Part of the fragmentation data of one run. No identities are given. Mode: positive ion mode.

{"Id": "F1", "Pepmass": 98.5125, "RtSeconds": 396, "peakList": {"56.050": 2,"56.965": 100,"57.045": 6,"70.066": 4}}

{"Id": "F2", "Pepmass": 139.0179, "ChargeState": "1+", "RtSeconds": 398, "peakList": {"56.965": 100,"97.992": 11,"112.017": 3,"116.002": 4}}

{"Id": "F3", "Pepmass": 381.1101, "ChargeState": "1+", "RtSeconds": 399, "peakList": {"171.062": 100,"337.856": 15,"349.741": 17}}

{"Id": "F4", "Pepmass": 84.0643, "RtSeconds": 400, "peakList": {"55.052": 3,"56.050": 100,"72.076": 3}}

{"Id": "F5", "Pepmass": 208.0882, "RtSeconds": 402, "peakList": {"56.965": 3,"84.960": 100,"91.054": 1,"102.970": 15,"120.981": 4,"125.986": 19,"143.997": 24,"162.007": 2,"167.013": 10,"174.985": 1,"176.067": 2,"184.969": 2,"185.072": 1}}

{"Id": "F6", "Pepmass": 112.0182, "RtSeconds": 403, "peakList": {"56.965": 30,"61.040": 7,"68.008": 15,"77.013": 50,"78.073": 5,"86.019": 10,"89.002": 100,"98.008": 77,"100.012": 8,"100.030": 9,"112.018": 8}}

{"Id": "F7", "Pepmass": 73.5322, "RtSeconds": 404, "peakList": {"53.012": 8,"55.686": 7,"56.050": 100,"57.034": 15,"64.495": 8,"69.832": 77}}

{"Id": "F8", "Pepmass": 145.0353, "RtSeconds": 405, "peakList": {"60.987": 4,"62.930": 21,"70.952": 1,"78.998": 5,"84.960": 2,"97.008": 11,"99.004": 1,"103.956": 5,"104.009": 3,"120.024": 3,"121.966": 42,"122.019": 100,"140.029": 3,"145.035": 25}}

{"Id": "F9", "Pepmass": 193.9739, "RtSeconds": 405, "peakList": {"56.965": 1,"58.066": 27,"107.049": 17,"135.044": 100,"152.947": 1,"170.957": 3,"176.070": 2,"193.973": 1}}

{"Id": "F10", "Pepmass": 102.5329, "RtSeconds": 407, "peakList": {"56.966": 100,"70.013": 8,"79.018": 40,"88.024": 25}}

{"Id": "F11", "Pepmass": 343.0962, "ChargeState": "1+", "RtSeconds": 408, "peakList": {"56.965": 65,"105.034": 22,"129.022": 12,"131.038": 19,"147.033": 11,"149.048": 41,"163.007": 4,"163.075": 13,"167.059": 8,"172.064": 8,"179.001": 6,"181.017": 9,"197.012": 26,"215.022": 8,"220.028": 4,"235.063": 13,"240.233": 2,"253.074": 82,"261.042": 7,"271.085": 34,"276.090": 19,"279.053": 54,"294.100": 5,"297.064": 100,"302.069": 30,"315.074": 4,"320.080": 27,"343.095": 5}}

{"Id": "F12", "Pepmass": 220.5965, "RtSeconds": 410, "peakList": {"56.965": 59,"57.071": 100,"58.074": 1,"69.937": 5,"90.977": 25,"112.000": 1,"121.005": 6,"129.022": 6,"130.010": 9,"131.038": 8,"139.015": 2,"144.020": 7,"147.033": 5,"149.048": 14,"153.026": 10,"167.059": 1,"172.064": 3,"174.985": 4,"179.002": 10,"181.016": 1,"197.012": 27,"198.001": 2,"204.980": 1,"215.022": 7}}

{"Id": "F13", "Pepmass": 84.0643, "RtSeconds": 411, "peakList": {"56.050": 100,"67.055": 3}}

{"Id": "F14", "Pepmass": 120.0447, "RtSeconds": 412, "peakList": {"56.050": 7,"74.061": 12,"100.908": 5,"102.092": 100,"120.044": 23}}

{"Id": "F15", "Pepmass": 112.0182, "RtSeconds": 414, "peakList": {"56.965": 32,"61.040": 6,"68.008": 10,"77.013": 38,"86.018": 9,"88.005": 5,"89.002": 100,"98.008": 50}}

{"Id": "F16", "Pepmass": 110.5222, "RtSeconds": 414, "peakList": {"56.965": 10,"60.045": 6,"69.045": 5,"72.938": 7,"77.999": 13,"79.018": 4,"87.004": 100,"88.005": 23,"88.024": 10,"90.008": 2,"90.948": 4,"93.045": 2,"96.010": 11,"97.010": 16,"97.029": 4,"99.014": 7,"108.958": 1}}

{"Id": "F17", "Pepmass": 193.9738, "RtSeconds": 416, "peakList": {"58.066": 27,"70.987": 1,"107.049": 21,"135.044": 100,"152.947": 3,"170.957": 2,"176.070": 3,"193.974": 1}}

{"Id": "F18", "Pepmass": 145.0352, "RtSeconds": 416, "peakList": {"60.987": 2,"62.930": 24,"70.022": 6,"78.998": 5,"84.960": 5,"97.008": 10,"103.956": 10,"104.009": 2,"120.024": 1,"121.966": 57,"122.019": 100,"127.128": 1,"140.030": 2,"145.035": 22}}

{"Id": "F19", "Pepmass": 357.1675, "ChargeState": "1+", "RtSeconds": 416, "peakList": {"62.909": 1,"90.977": 23,"133.071": 1,"199.189": 1,"220.934": 9,"245.041": 16,"250.834": 2,"288.921": 9,"357.167": 100}}

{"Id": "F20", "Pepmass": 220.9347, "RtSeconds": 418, "peakList": {"56.965": 15,"57.071": 25,"84.960": 2,"90.977": 100,"121.004": 2,"131.038": 2,"149.049": 5,"174.985": 12,"179.002": 1,"197.011": 4,"198.001": 8,"200.829": 1}}

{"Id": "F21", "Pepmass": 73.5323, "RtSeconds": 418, "peakList": {"50.327": 9,"53.797": 10,"56.050": 100,"57.034": 16,"57.299": 9,"64.056": 9,"65.686": 10,"71.465": 16}}

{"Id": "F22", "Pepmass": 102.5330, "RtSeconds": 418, "peakList": {"56.966": 100,"70.013": 10,"73.081": 2,"79.018": 39,"84.101": 2,"88.023": 15,"97.986": 2}}

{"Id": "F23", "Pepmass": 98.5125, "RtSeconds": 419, "peakList": {"56.050": 3,"56.966": 100,"57.046": 7,"63.933": 1,"70.066": 4,"71.050": 3}}

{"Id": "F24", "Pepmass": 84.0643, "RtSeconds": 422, "peakList": {"55.055": 3,"56.050": 100,"70.906": 3,"73.036": 3}}

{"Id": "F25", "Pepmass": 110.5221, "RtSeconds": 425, "peakList": {"56.965": 8,"60.045": 4,"69.045": 5,"72.938": 5,"77.999": 13,"79.018": 3,"83.061": 1,"87.004": 100,"88.005": 25,"88.024": 7,"90.009": 2,"90.948": 4,"93.045": 2,"96.010": 12,"97.010": 12,"97.029": 2,"99.014": 8}}

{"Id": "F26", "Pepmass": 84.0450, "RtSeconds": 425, "peakList": {"56.050": 21,"84.045": 100}}

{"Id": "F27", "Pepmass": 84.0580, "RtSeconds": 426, "peakList": {"56.050": 84,"57.071": 4,"84.056": 100}}

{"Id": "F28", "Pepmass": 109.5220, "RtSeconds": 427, "peakList": {"69.045": 3,"72.938": 5,"74.998": 2,"77.999": 13,"86.007": 4,"87.004": 100,"90.948": 3,"93.045": 1,"96.010": 13,"98.014": 4}}

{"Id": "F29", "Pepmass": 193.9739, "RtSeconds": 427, "peakList": {"58.066": 25,"70.985": 1,"107.049": 19,"135.044": 100,"149.059": 1,"152.947": 1,"170.958": 1,"176.070": 3}}

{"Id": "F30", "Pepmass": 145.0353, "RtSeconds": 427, "peakList": {"60.987": 3,"62.930": 42,"65.893": 1,"78.998": 7,"84.960": 3,"97.008": 13,"99.004": 2,"102.970": 1,"103.956": 16,"104.009": 2,"112.981": 1,"121.966": 94,"122.019": 100,"140.030": 3,"145.035": 28}}

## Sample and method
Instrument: Q Exactive Plus
Preparation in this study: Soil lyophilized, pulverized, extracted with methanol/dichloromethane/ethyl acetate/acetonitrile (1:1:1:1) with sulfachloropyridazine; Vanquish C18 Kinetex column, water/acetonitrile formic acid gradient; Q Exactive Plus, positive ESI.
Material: backyard soil
State: OH
Method: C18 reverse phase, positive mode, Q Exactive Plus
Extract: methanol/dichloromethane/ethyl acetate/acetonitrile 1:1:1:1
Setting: city: Pataskala
Title: Universtiy of Oklahoma USA soils 2019
Tags: soil, citizen science
